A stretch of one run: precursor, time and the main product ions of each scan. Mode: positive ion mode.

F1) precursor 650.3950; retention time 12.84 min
m_z = np.array([635.900, 623.451, 621.413, 587.487, 568.363, 551.164, 529.302, 461.861, 434.041, 429.385, 418.872, 349.203, 317.286, 263.151, 246.927, 237.152, 205.048, 167.067, 117.093])
i = np.array([5386, 3463, 9044, 3654, 5579, 3847, 5193, 3463, 3463, 4810, 3654, 4230, 3847, 9999, 3654, 3847, 5579, 4041, 4617])

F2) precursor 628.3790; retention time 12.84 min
m_z = np.array([601.061, 598.402, 588.958, 584.293, 583.377, 501.229, 486.105, 456.869, 428.278, 423.217, 415.253, 407.970, 382.782, 363.197, 342.345, 299.078, 297.021, 281.045, 221.141, 213.168, 177.109, 175.138, 133.085, 132.080])
i = np.array([2530, 9999, 2168, 3856, 2168, 2651, 4217, 2891, 2289, 2891, 3494, 2651, 2530, 2651, 2409, 3494, 4217, 2530, 2891, 2289, 2289, 2409, 5782, 2530])

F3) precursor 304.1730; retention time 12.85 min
m_z = np.array([289.185, 275.161, 262.164, 261.157, 261.145, 259.062, 246.138, 246.127, 244.129, 234.146, 232.111, 221.095, 208.118, 207.104, 206.106, 191.088, 183.998, 148.094, 145.103])
i = np.array([4489, 4081, 6736, 4489, 9183, 3879, 6120, 3673, 4287, 4897, 3673, 5102, 8162, 9999, 6736, 8573, 4081, 4081, 3879])

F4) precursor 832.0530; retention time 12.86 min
m_z = np.array([832.058, 824.054, 748.480, 728.965, 720.393, 717.354, 683.401, 679.352, 673.762, 620.412, 619.886, 609.521, 601.218, 600.256, 535.602, 503.109, 459.302, 430.163, 377.880, 373.075, 356.083, 356.064, 355.081, 355.069, 282.046, 281.056, 263.028, 252.908, 221.088, 208.028, 134.960])
i = np.array([9999, 486, 564, 467, 680, 447, 408, 350, 525, 447, 914, 370, 486, 817, 389, 447, 447, 1108, 1108, 447, 389, 836, 1937, 3820, 350, 1057, 389, 778, 2333, 583, 817])

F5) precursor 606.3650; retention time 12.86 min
m_z = np.array([595.368, 576.882, 565.421, 524.244, 438.238, 425.263, 423.224, 401.763, 369.176, 362.231, 355.233, 344.981, 289.037, 267.182, 257.241, 223.142, 186.132, 181.155, 149.055, 133.084, 89.058])
i = np.array([4037, 5000, 3462, 3652, 8267, 3845, 4422, 3462, 9999, 5384, 4615, 3845, 3462, 3652, 4615, 5384, 4615, 3462, 3652, 9041, 4615])

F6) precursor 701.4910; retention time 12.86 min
m_z = np.array([672.657, 671.033, 631.389, 620.390, 614.995, 562.371, 545.852, 505.357, 439.880, 357.841, 320.199, 319.257, 305.226, 299.225, 245.116, 221.080, 173.120, 118.100, 117.025])
i = np.array([4577, 3391, 4237, 3051, 3729, 3559, 6442, 9999, 3051, 3051, 3391, 4069, 3051, 4745, 6782, 4069, 4069, 7118, 8819])

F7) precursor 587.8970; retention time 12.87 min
m_z = np.array([547.393, 504.804, 389.247, 349.138, 307.227, 300.977, 295.242, 178.111, 115.112, 113.103, 95.082, 71.084])
i = np.array([9999, 4334, 3001, 3668, 3167, 3001, 4001, 3334, 3334, 3001, 3500, 3001])

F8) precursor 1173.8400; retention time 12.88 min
m_z = np.array([1173.832, 1092.900, 1027.097, 913.792, 745.160, 710.421, 576.389, 545.769, 519.766])
i = np.array([9999, 698, 502, 1199, 642, 809, 1367, 586, 530])

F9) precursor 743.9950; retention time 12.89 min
m_z = np.array([743.998, 737.900, 703.671, 697.439, 681.493, 653.036, 605.409, 603.554, 603.524, 576.404, 555.865, 545.365, 540.326, 510.472, 452.294, 439.133, 404.305, 402.279, 356.233, 316.131, 303.694, 270.846, 266.171, 241.100, 152.044, 135.114])
i = np.array([9999, 299, 258, 340, 421, 312, 312, 516, 598, 870, 421, 258, 353, 326, 326, 245, 326, 516, 394, 272, 312, 285, 272, 272, 245, 285])

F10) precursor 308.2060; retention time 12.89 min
m_z = np.array([293.148, 281.023, 279.188, 267.000, 251.174, 251.130, 250.967, 250.129, 223.027, 219.105, 210.132, 208.097, 207.100, 206.074, 205.088, 179.111, 149.103, 147.078, 139.049, 131.094, 107.012, 98.983, 98.066, 93.071, 83.049, 56.062])
i = np.array([4224, 4000, 4000, 7113, 7781, 4000, 9999, 6001, 7781, 4000, 4224, 4224, 4446, 4224, 4446, 6226, 4446, 4224, 4000, 5114, 5333, 8668, 4668, 4668, 4890, 8000])

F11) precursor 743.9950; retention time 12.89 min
m_z = np.array([743.990, 702.115, 699.287, 697.289, 633.906, 625.424, 603.529, 599.539, 585.384, 554.894, 529.371, 485.352, 483.372, 479.314, 455.033, 367.168, 315.146, 263.704, 250.157, 179.150, 177.117, 150.059, 117.098])
i = np.array([9999, 544, 680, 599, 544, 979, 1006, 708, 653, 4055, 544, 544, 2558, 544, 490, 572, 517, 1006, 653, 653, 762, 544, 979])

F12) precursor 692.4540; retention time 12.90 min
m_z = np.array([692.464, 648.502, 635.095, 633.909, 630.530, 581.364, 468.400, 389.956, 338.213, 280.266, 277.187, 261.103, 115.074])
i = np.array([9999, 444, 425, 518, 351, 961, 832, 425, 388, 444, 407, 333, 444])

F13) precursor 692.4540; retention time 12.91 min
m_z = np.array([692.445, 680.933, 670.782, 670.085, 665.442, 663.553, 651.451, 651.320, 647.279, 647.216, 608.122, 607.258, 602.421, 569.976, 551.512, 550.507, 506.318, 424.223, 413.258, 336.330, 293.245, 259.159, 233.179, 175.134, 116.084, 114.964])
i = np.array([9999, 1689, 1601, 7646, 1867, 1601, 4979, 2222, 2578, 1778, 3467, 1601, 2222, 1689, 1689, 1601, 1867, 1867, 1956, 1601, 1601, 2045, 1867, 3023, 2311, 1778])

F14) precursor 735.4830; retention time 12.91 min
m_z = np.array([735.480, 717.450, 707.479, 694.953, 694.409, 646.517, 644.393, 641.778, 595.467, 594.570, 573.522, 560.919, 532.353, 509.342, 438.052, 425.264, 407.262, 333.857, 305.869, 207.150, 194.113])
i = np.array([9999, 1504, 1189, 735, 839, 1049, 630, 630, 909, 2064, 665, 699, 699, 735, 1470, 804, 665, 770, 735, 630, 1714])

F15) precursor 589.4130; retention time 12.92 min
m_z = np.array([589.406, 571.530, 548.969, 516.458, 515.448, 491.922, 452.286, 447.399, 432.380, 390.338, 389.312, 327.201, 276.107, 270.216, 259.043, 250.259, 147.045])
i = np.array([9999, 800, 842, 758, 758, 1179, 2063, 1094, 842, 842, 758, 968, 968, 1052, 842, 1894, 1137])

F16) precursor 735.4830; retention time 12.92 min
m_z = np.array([735.487, 717.520, 695.931, 678.334, 678.117, 661.424, 637.462, 628.270, 625.367, 610.991, 593.346, 585.851, 577.397, 576.342, 559.283, 504.490, 491.130, 433.220, 415.704, 415.111, 360.327, 359.190, 331.218, 305.036, 302.704, 293.219, 290.298, 253.161, 245.990, 210.188])
i = np.array([9999, 844, 871, 681, 572, 654, 490, 654, 545, 545, 490, 490, 490, 572, 626, 735, 654, 490, 545, 572, 735, 681, 545, 735, 545, 654, 654, 572, 490, 572])

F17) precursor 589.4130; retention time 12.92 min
m_z = np.array([549.410, 544.352, 529.432, 505.342, 502.404, 490.307, 475.923, 424.219, 423.221, 384.461, 384.318, 366.981, 361.253, 351.844, 334.242, 329.247, 325.302, 244.937, 233.064, 228.130, 177.172])
i = np.array([5000, 3800, 9999, 4198, 3598, 9800, 3598, 4400, 6799, 3999, 4801, 4400, 5000, 3598, 6600, 3800, 7196, 5798, 4801, 3598, 6600])

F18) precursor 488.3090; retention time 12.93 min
m_z = np.array([463.551, 449.289, 448.266, 447.328, 447.303, 416.377, 355.124, 331.786, 331.291, 324.222, 319.317, 265.181, 262.208, 244.130, 192.150, 175.121, 169.102, 149.147])
i = np.array([8529, 7943, 6174, 6472, 5295, 5881, 9115, 7058, 5881, 9413, 7645, 7058, 5295, 5295, 7645, 8529, 7351, 9999])

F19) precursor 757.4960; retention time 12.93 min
m_z = np.array([757.494, 721.486, 674.132, 672.966, 670.447, 635.390, 625.768, 617.581, 550.424, 523.401, 519.295, 513.144, 476.396, 373.094, 333.145, 279.183, 274.153, 235.183, 209.095, 175.135, 99.082, 59.049])
i = np.array([9999, 298, 298, 327, 268, 327, 417, 461, 550, 327, 298, 298, 268, 536, 521, 342, 298, 446, 283, 729, 327, 283])

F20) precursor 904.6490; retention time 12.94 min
m_z = np.array([901.222, 887.678, 876.536, 862.084, 856.848, 823.896, 798.432, 776.991, 675.407, 618.335, 588.775, 505.254, 459.389, 385.363, 309.187, 216.007, 177.112, 133.086, 133.079, 69.071])
i = np.array([1938, 9999, 2346, 2551, 1837, 1837, 1837, 2040, 2142, 3060, 2449, 2346, 2346, 2040, 1837, 2244, 3365, 5000, 1938, 3673])

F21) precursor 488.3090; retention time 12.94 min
m_z = np.array([462.227, 460.467, 448.267, 447.328, 436.773, 408.130, 406.212, 398.477, 389.249, 382.334, 362.251, 329.098, 301.211, 287.154, 259.101, 251.154, 251.144, 238.154, 209.187, 189.162, 187.113, 177.127, 121.105, 101.910])
i = np.array([2318, 2683, 2318, 2683, 2195, 2318, 5000, 3050, 2561, 4390, 2440, 2195, 2561, 5246, 9999, 2683, 7577, 3173, 2318, 2195, 2195, 2561, 7073, 2928])

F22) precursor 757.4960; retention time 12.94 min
m_z = np.array([757.496, 740.472, 739.849, 708.409, 671.254, 656.392, 554.026, 523.120, 518.005, 510.351, 466.299, 440.331, 394.150, 372.195, 326.166, 184.078, 176.984, 175.099, 125.055, 107.111])
i = np.array([9999, 495, 261, 391, 274, 404, 235, 247, 586, 313, 743, 404, 274, 274, 326, 339, 651, 274, 235, 404])

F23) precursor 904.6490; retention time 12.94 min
m_z = np.array([888.680, 888.649, 887.675, 875.604, 862.239, 774.312, 724.662, 671.962, 665.928, 557.141, 556.789, 526.284, 473.050, 458.318, 406.232, 397.233, 335.298, 265.179, 223.158, 221.143, 177.110, 172.979, 133.083, 117.090, 89.064])
i = np.array([5205, 2465, 9999, 4108, 2740, 2465, 4108, 4108, 2877, 2740, 3562, 4794, 3699, 4794, 2465, 2603, 4931, 3834, 2877, 2465, 2740, 2465, 2465, 3014, 6713])

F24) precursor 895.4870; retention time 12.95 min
m_z = np.array([895.495, 837.486, 814.410, 783.343, 779.237, 670.343, 638.666, 633.417, 608.786, 578.941, 572.196, 544.347, 482.207, 461.363, 457.292, 439.116, 391.276, 374.215, 283.841, 186.129])
i = np.array([9999, 477, 391, 456, 499, 651, 564, 1172, 803, 391, 456, 434, 542, 521, 1063, 434, 391, 391, 434, 912])

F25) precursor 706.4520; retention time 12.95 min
m_z = np.array([688.562, 688.481, 671.582, 666.961, 643.434, 638.758, 635.456, 632.400, 623.468, 490.202, 453.104, 429.318, 422.891, 413.364, 396.254, 377.243, 335.039, 302.085, 289.182, 279.928, 247.124, 233.184, 221.154, 182.950, 177.135, 147.112])
i = np.array([3957, 4581, 4166, 5000, 3957, 5209, 4790, 7290, 4166, 6248, 4375, 5000, 3748, 5000, 5000, 4166, 4375, 6457, 9999, 5624, 7290, 3748, 5624, 4166, 4166, 5000])

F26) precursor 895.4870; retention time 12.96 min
m_z = np.array([895.477, 855.663, 849.310, 806.508, 783.866, 763.518, 742.288, 691.446, 686.060, 674.098, 671.452, 670.464, 635.418, 510.829, 441.208, 371.068, 319.965, 309.116, 279.120, 279.030])
i = np.array([9999, 387, 687, 430, 473, 473, 515, 387, 430, 1439, 515, 537, 1052, 387, 795, 430, 408, 494, 387, 795])

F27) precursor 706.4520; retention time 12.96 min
m_z = np.array([692.953, 676.453, 665.341, 621.357, 619.363, 587.439, 581.344, 548.320, 511.180, 508.839, 506.740, 491.208, 457.776, 449.721, 421.271, 379.035, 365.219, 349.257, 307.104, 194.992, 175.139, 119.962])
i = np.array([2858, 3176, 3334, 3016, 4287, 5715, 3016, 2858, 9367, 6191, 3176, 4604, 4128, 5396, 2858, 5396, 9999, 2858, 2858, 2858, 4128, 2858])

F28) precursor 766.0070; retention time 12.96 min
m_z = np.array([766.013, 762.047, 718.543, 649.931, 643.731, 640.448, 629.316, 584.416, 493.389, 479.356, 413.264, 331.256, 331.097, 234.178, 186.109, 157.086, 101.101, 100.079, 85.068])
i = np.array([9999, 325, 217, 195, 217, 315, 195, 260, 195, 217, 781, 195, 195, 206, 195, 206, 499, 260, 195])

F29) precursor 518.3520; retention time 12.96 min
m_z = np.array([501.320, 488.316, 477.207, 475.317, 474.321, 473.435, 473.331, 473.309, 457.386, 436.946, 418.265, 418.237, 417.279, 417.252, 417.169, 417.130, 416.356, 362.199, 361.203, 361.190, 361.164, 293.217, 249.069, 241.080, 235.167, 209.096, 177.129, 147.065, 123.117])
i = np.array([1299, 580, 510, 441, 1276, 603, 1160, 904, 557, 649, 2783, 510, 696, 5239, 974, 464, 580, 673, 9999, 5493, 417, 417, 487, 464, 580, 464, 487, 464, 464])

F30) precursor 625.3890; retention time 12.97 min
m_z = np.array([625.384, 612.393, 571.375, 570.322, 516.329, 503.285, 425.319, 413.242, 391.230, 316.727, 308.195, 255.011, 250.961, 249.112, 192.977, 153.073, 117.035, 109.098])
i = np.array([9999, 2936, 3635, 5031, 2656, 3496, 2797, 3215, 3354, 5173, 2516, 2797, 4194, 2656, 3215, 2936, 4472, 5593])

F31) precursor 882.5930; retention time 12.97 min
m_z = np.array([882.580, 865.462, 865.390, 821.521, 819.305, 809.128, 794.455, 775.751, 739.497, 705.495, 619.472, 618.475, 595.592, 550.163, 407.064, 400.128, 357.210, 247.093, 223.064, 116.080])
i = np.array([9999, 641, 961, 577, 641, 1025, 577, 801, 961, 641, 641, 577, 673, 609, 609, 737, 673, 577, 1057, 673])

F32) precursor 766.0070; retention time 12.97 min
m_z = np.array([745.738, 741.428, 720.443, 678.443, 677.189, 645.956, 619.011, 549.362, 547.392, 493.376, 473.347, 407.291, 361.015, 251.176, 193.096, 193.053, 191.124, 176.145, 118.088])
i = np.array([3334, 3704, 3890, 3890, 4818, 5558, 4631, 3520, 5186, 4261, 3704, 3520, 3890, 4261, 4075, 5927, 3890, 9999, 5186])

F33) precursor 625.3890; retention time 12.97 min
m_z = np.array([609.399, 584.337, 557.683, 551.413, 495.175, 487.826, 436.117, 424.219, 349.270, 299.944, 287.136, 243.103, 131.090])
i = np.array([6411, 5128, 5128, 5643, 4617, 4874, 7183, 4617, 5643, 5128, 9491, 9999, 5385])

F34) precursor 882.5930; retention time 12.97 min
m_z = np.array([882.602, 864.561, 838.535, 782.507, 765.473, 690.451, 661.564, 611.460, 596.423, 591.440, 581.419, 574.398, 511.319, 399.156, 371.260, 371.243, 158.124])
i = np.array([9999, 1024, 778, 1228, 1106, 1515, 778, 737, 737, 737, 1146, 737, 737, 778, 1761, 2924, 819])

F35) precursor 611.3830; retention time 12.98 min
m_z = np.array([576.394, 570.459, 563.076, 560.250, 544.451, 458.312, 414.216, 413.245, 371.238, 342.013, 320.240, 300.172, 287.185, 197.012])
i = np.array([9999, 5142, 6284, 6854, 5998, 5713, 7140, 8287, 8002, 8002, 9999, 7425, 5713, 7710])

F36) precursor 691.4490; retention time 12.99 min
m_z = np.array([674.454, 673.471, 656.379, 593.244, 589.329, 578.230, 574.453, 545.030, 501.356, 499.407, 497.387, 485.294, 443.311, 418.353, 417.083, 392.154, 354.186, 230.107, 187.114, 175.133, 138.061, 109.043, 102.105])
i = np.array([3530, 9999, 6076, 3723, 5686, 5096, 4900, 4116, 3530, 3920, 4313, 4706, 5293, 4900, 3530, 5293, 4510, 3723, 4116, 4313, 3920, 3530, 4510])

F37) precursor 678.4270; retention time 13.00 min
m_z = np.array([672.498, 660.554, 637.513, 633.321, 621.209, 602.240, 575.899, 552.938, 542.545, 497.342, 465.276, 456.026, 391.322, 377.835, 316.111, 288.154, 270.703, 206.100, 185.124, 159.139, 157.127, 121.064, 117.088, 115.076])
i = np.array([3560, 3560, 3729, 4405, 5931, 3050, 3389, 3050, 4237, 3050, 4405, 4747, 3221, 4068, 4068, 3050, 9999, 4237, 3389, 3221, 3050, 5594, 3050, 4237])

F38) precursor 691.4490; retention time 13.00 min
m_z = np.array([691.456, 655.462, 650.983, 633.960, 632.342, 599.483, 551.509, 545.365, 524.339, 517.473, 496.922, 469.339, 443.291, 413.247, 377.183, 371.059, 271.204, 270.241, 244.982, 198.853, 164.106, 147.076])
i = np.array([9999, 215, 226, 247, 258, 215, 193, 226, 215, 215, 193, 193, 311, 193, 258, 204, 494, 247, 193, 215, 226, 204])

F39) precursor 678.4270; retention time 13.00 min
m_z = np.array([678.425, 660.522, 623.377, 616.470, 592.612, 591.248, 588.485, 560.296, 405.203, 397.232, 375.242, 278.179, 249.133, 206.102])
i = np.array([9999, 3598, 2666, 2798, 2666, 2399, 2532, 2532, 3998, 2399, 3198, 4531, 3198, 2666])

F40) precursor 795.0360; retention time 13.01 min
m_z = np.array([795.032, 786.671, 778.523, 768.470, 758.763, 735.556, 731.385, 718.459, 708.803, 647.115, 642.397, 525.370, 517.380, 515.899, 478.408, 432.491, 353.240, 227.203, 218.089, 210.108, 117.088])
i = np.array([9999, 489, 464, 880, 587, 587, 489, 806, 489, 611, 733, 489, 464, 489, 1393, 489, 489, 513, 513, 489, 635])

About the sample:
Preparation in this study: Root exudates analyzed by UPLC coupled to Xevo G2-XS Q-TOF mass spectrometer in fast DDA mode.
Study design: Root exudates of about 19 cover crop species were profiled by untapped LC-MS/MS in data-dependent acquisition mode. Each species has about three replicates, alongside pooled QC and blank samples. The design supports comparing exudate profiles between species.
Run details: run type: pooled QC
Study: CoverCrop RootExudates LCMS/MS DDA
Keywords: cover crops
Accession: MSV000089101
